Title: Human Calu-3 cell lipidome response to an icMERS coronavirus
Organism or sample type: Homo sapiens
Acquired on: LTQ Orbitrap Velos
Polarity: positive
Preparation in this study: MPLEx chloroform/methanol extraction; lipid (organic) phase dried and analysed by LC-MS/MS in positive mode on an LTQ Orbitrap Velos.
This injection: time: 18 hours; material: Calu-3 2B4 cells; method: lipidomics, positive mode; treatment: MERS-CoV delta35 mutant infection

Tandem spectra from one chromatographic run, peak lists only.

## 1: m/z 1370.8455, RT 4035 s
strong (>30%): 1354.4882 1353.0507 1326.9679 1312.1841 1287.4956 1257.2211 1240.0815 1116.8125 992.2073 894.0553 875.8617 759.7749 737.6219 729.9110 691.6921 689.7151 625.7869 623.7101

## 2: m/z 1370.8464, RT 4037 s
strong (>30%): 1353.2688 1352.4823 1311.2939 1286.0955 1028.9586 823.7952 325.1920
medium (5-30%): 1354.8767 1344.3547 1312.4419 1310.3292 1297.8879 1286.9430 910.1472 819.7568 767.9574 546.5206 401.3876

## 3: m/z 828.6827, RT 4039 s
strong (>30%): 183.9613
medium (5-30%): 810.8600 687.7589
weak (<5%): 811.7576 769.7076 768.8162

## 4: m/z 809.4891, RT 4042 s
strong (>30%): 435.4412 417.4270
medium (5-30%): 792.4781 339.9907
weak (<5%): 791.8309

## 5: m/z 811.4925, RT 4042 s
strong (>30%): 437.4789 436.5065 435.5005 419.4772 418.4996
medium (5-30%): 794.6080 793.6249 751.7463 434.3022 342.0868 341.1564 340.1059
weak (<5%): 768.7537 752.6907 279.2792

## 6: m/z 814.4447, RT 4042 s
strong (>30%): 814.4462 339.2893 184.0733
medium (5-30%): 476.3877 451.4135 423.3832 395.3526
weak (<5%): 392.2922 367.3192 185.0773 135.1162 121.1010 95.0853

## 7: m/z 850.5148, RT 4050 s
strong (>30%): 791.5929 184.0733 146.9819
medium (5-30%): 667.6018 645.6176 400.9970
weak (<5%): 674.9573 111.1178

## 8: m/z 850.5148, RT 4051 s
strong (>30%): 791.6777
medium (5-30%): 832.9116
weak (<5%): 833.9438 792.3909 667.7183

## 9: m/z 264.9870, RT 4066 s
strong (>30%): 264.9870 223.9781 222.9768
medium (5-30%): 247.2422 224.9788
weak (<5%): 221.9927

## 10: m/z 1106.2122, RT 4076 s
strong (>30%): 554.6147 553.6117 552.6091
medium (5-30%): 296.3316
weak (<5%): 555.6163 297.3350

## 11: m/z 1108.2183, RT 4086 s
strong (>30%): 555.6854 554.6951 553.7406
medium (5-30%): 552.7838
weak (<5%): 556.6870

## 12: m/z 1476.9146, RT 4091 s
strong (>30%): 876.4967 875.5015
medium (5-30%): 1344.9771 1232.2091 1196.9578 1195.0272 901.5934 900.5573 884.5752 877.5212 874.4966 873.7759 872.5948 858.7021 853.5603 603.6184 602.5515 601.6023
